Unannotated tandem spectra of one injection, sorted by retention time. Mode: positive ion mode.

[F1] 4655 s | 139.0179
    56.965/999
    97.991/223
    121.039/45

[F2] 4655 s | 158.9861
    117.960/999
    97.992/833
    58.961/659
    76.933/551
    116.002/543
    90.977/481
    134.012/241
    136.008/194
    115.047/193
    56.965/191
    76.928/166
    139.018/146
    135.970/129
    94.944/121
    117.997/113
    158.986/95
    106.042/88
    118.967/48
    84.960/43

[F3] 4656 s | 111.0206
    88.005/999
    97.010/229
    78.999/199
    56.965/98
    60.045/80
    79.018/57
    83.061/42
    100.014/34

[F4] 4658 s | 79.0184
    79.022/999
    63.998/604
    61.011/142
    72.896/57
    72.702/55
    57.094/54

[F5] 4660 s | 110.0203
    87.004/999
    77.999/535
    69.045/113
    96.010/51
    110.020/38
    72.937/38
    90.948/36

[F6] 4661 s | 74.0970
    74.097/999
    56.050/419
    57.034/169
    57.045/33

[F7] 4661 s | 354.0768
    354.076/999
    132.987/841
    244.079/413
    336.067/254
    104.992/205
    146.018/141
    62.982/135
    216.024/126
    226.068/97
    172.034/81
    104.008/81
    72.081/38
    144.040/28
    64.978/25

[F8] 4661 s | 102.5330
    56.965/999
    79.018/387
    70.013/246
    59.061/87
    61.008/85
    88.024/35

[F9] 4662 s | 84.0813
    84.081/999
    56.050/237
    67.055/18
    57.054/17
    55.055/16
    70.080/8
    82.066/8

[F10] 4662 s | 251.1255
    251.124/999
    56.965/567
    64.978/230
    187.027/185
    57.070/118
    205.074/105
    59.050/91
    81.070/89
    156.033/85
    55.055/57
    162.941/57
    69.070/55
    95.086/53
    60.028/52

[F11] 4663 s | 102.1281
    56.965/999
    79.018/484
    70.013/434
    61.008/100
    102.128/90
    88.024/59

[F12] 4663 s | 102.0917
    56.965/999
    79.018/451
    70.013/423
    61.008/101
    88.023/97
    102.091/38

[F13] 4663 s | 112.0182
    89.002/999
    95.024/232
    98.007/214
    79.997/117
    69.045/72
    88.005/59
    112.018/55
    70.066/42
    94.040/37
    56.965/32
    68.008/30

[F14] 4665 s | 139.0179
    56.965/999
    121.039/47
    97.992/42
    108.141/30

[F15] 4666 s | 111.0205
    88.005/999
    97.010/193
    78.999/160
    56.965/114
    60.045/74
    79.018/62

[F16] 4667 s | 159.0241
    117.960/999
    97.992/694
    116.002/555
    58.961/545
    76.933/496
    90.977/370
    136.008/199
    56.965/174
    134.012/162
    94.944/152
    117.998/145
    135.970/144
    115.047/141
    76.928/127
    139.018/112
    106.042/56
    159.024/43
    64.978/38

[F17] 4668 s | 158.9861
    117.960/999
    97.992/710
    58.961/562
    116.002/544
    76.933/522
    90.977/467
    136.008/199
    56.965/163
    115.047/159
    134.012/143
    117.998/141
    139.018/139
    94.944/128
    76.928/121
    158.986/119
    135.970/111
    106.041/69
    72.081/47
    157.028/44
    84.960/40

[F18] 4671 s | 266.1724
    266.173/999
    56.965/197
    243.053/166
    243.089/120
    84.960/47
    134.033/45
    225.042/44
    217.074/42
    98.976/36
    73.036/31

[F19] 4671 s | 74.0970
    74.097/999
    56.050/413
    57.034/160
    57.045/36

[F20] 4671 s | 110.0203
    87.004/999
    77.999/495
    69.045/112
    110.020/47
    96.010/44
    72.937/41

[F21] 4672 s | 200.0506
    97.992/999
    136.008/829
    58.961/777
    116.002/745
    76.928/575
    58.066/477
    117.998/475
    56.965/388
    159.024/289
    135.969/282
    158.986/249
    117.960/239
    84.960/215
    98.975/213
    154.018/101
    154.158/98
    57.070/85
    139.018/82
    176.995/80
    76.933/80
    134.012/79
    140.002/69

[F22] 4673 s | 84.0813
    84.081/999
    56.050/233
    67.055/20
    55.055/17
    57.054/11

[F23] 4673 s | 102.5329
    56.965/999
    79.018/409
    70.013/346
    59.061/95
    88.024/40

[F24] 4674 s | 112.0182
    89.002/999
    95.024/252
    98.008/233
    79.997/95
    69.045/84
    112.018/77
    88.005/62
    70.066/55
    56.965/43
    95.061/35
    84.081/32
    94.041/31

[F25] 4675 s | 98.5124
    56.965/999
    70.066/107
    81.045/92
    56.050/85
    57.045/82
    82.065/71
    58.029/66
    71.061/43
    58.066/36

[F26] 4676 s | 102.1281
    56.965/999
    79.018/461
    70.013/434
    102.128/114
    61.008/96
    88.023/62

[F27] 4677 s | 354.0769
    354.076/999
    132.987/944
    244.079/425
    104.992/280
    336.066/238
    62.982/166
    216.023/146
    69.903/142
    146.019/111
    104.009/93
    226.068/92
    172.034/38
    72.081/38
    56.965/35
    206.040/32

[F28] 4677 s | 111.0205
    88.005/999
    97.010/204
    78.999/147
    56.965/117
    60.045/80
    79.018/57
    111.020/33

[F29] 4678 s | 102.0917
    56.965/999
    79.018/420
    70.013/419
    61.008/91
    88.023/76
    102.091/55

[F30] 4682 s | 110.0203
    87.004/999
    77.999/509
    69.045/106
    110.020/62
    96.010/56
    72.937/43
    90.948/31

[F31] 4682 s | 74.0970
    74.097/999
    56.050/460
    57.034/184
    57.045/36

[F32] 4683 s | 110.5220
    88.005/999
    87.004/431
    77.999/226
    97.010/183
    78.999/124
    56.965/97
    79.018/86
    69.045/74
    60.045/65
    83.061/39
    99.014/32

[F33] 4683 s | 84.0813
    84.081/999
    56.050/222
    67.055/21
    57.053/15
    55.055/15

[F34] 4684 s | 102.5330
    56.965/999
    79.018/410
    70.013/346
    59.061/119
    88.024/85
    61.008/31

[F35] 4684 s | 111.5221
    88.005/999
    89.002/510
    97.010/221
    78.999/169
    95.024/167
    56.965/147
    98.008/105
    79.018/86
    79.997/73
    69.045/72
    70.066/63
    60.045/61
    77.013/49
    68.008/33

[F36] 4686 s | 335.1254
    335.123/999
    266.898/105
    64.978/92
    56.965/88
    216.922/51
    66.995/43
    260.939/42
    91.055/42
    161.999/41

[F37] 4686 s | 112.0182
    89.002/999
    95.024/270
    98.008/210
    79.997/126
    69.045/114
    112.018/77
    88.005/69
    70.066/49
    56.965/44
    94.040/44
    68.008/40
    101.012/32

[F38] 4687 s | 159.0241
    117.960/999
    97.992/783
    76.933/585
    58.961/575
    116.002/562
    90.977/420
    134.012/225
    56.965/215
    136.008/200
    117.997/179
    135.970/153
    115.047/148
    94.944/144
    139.018/129
    76.928/125
    70.081/76
    159.025/75
    106.041/73
    157.029/53
    84.960/47
    100.076/44

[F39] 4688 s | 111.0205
    88.005/999
    97.010/188
    78.999/140
    79.018/86
    56.965/80
    60.045/49
    111.020/34

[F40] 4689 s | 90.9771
    73.085/999
    65.039/271

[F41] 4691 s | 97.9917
    56.965/999
    70.066/57
    57.045/42

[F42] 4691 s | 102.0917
    56.965/999
    79.018/447
    70.013/389
    88.023/93
    61.008/89
    102.091/42

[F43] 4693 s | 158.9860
    117.960/999
    97.992/781
    58.961/599
    76.933/523
    116.002/521
    90.977/467
    115.047/217
    134.012/195
    56.965/186
    136.008/181
    117.998/142
    76.928/125
    139.018/123
    135.970/120
    94.944/118
    158.986/110
    106.041/83
    157.028/55
    72.081/45
    64.978/42

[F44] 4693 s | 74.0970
    74.097/999
    56.050/428
    57.034/164
    57.045/35

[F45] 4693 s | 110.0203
    87.004/999
    77.999/495
    69.045/105
    110.020/43
    96.009/38
    72.937/33

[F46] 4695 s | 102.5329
    56.965/999
    79.018/453
    70.013/286
    88.024/53
    61.008/43
    59.061/37

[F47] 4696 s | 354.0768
    354.076/999
    132.987/803
    244.079/332
    104.992/214
    336.066/202
    62.982/161
    146.019/123
    216.024/115
    104.009/96
    226.068/91
    69.901/62
    64.978/62
    69.905/38
    72.081/29
    206.039/25

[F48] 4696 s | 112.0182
    89.002/999
    95.024/282
    98.007/233
    79.997/129
    69.045/104
    112.018/62
    88.005/50
    70.066/47
    56.965/41
    94.040/35
    95.061/33
    84.081/32

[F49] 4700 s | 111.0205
    88.005/999
    97.010/167
    78.999/110
    56.965/98
    79.018/85
    60.045/52
    111.020/35

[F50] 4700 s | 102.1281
    56.965/999
    79.018/465
    70.013/385
    102.128/130
    61.008/87
    88.024/66

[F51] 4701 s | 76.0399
    58.066/999
    76.040/925
    59.037/827
    58.029/150

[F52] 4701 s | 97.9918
    56.965/999
    70.066/58
    57.045/33

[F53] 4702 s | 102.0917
    56.965/999
    79.018/473
    70.013/405
    61.008/71
    88.023/70

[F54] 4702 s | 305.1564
    305.157/999
    64.978/142
    168.936/68
    113.060/51
    236.924/32
    114.063/30
    211.813/19
    69.070/19
    56.965/18
    81.070/17
    271.330/14
    302.112/13
    114.112/12

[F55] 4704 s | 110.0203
    87.004/999
    77.999/522
    69.045/146
    110.020/62
    96.009/46
    72.938/43
    90.948/34

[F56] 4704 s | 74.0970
    74.097/999
    56.050/412
    57.034/162
    57.045/33

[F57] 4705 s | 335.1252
    335.123/999
    64.978/94
    56.966/81
    266.898/78
    271.159/64
    267.063/50
    216.923/49
    62.982/48
    275.097/47
    178.803/42
    257.092/41
    50.955/38
    198.913/37

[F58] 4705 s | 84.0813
    84.081/999
    56.050/236
    55.055/19
    67.055/19
    57.053/14
    82.066/8

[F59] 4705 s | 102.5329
    56.965/999
    79.018/436
    70.013/350
    59.061/106
    88.023/88

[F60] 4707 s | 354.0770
    354.076/999
    132.987/901
    244.078/346
    336.065/261
    104.993/229
    62.982/152
    216.024/113
    146.019/90
    104.008/87
    226.069/76
    172.034/41
    64.978/36
    206.040/32
    144.039/28

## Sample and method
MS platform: Q Exactive Plus
Study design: Large intestine from mice infected with Trypanosoma cruzi or uninfected, treated with carnitine, benznidazole or vehicle during acute Chagas disease. The study examines metabolic effects of treatment on the tissue.
Run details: run type: blank
Data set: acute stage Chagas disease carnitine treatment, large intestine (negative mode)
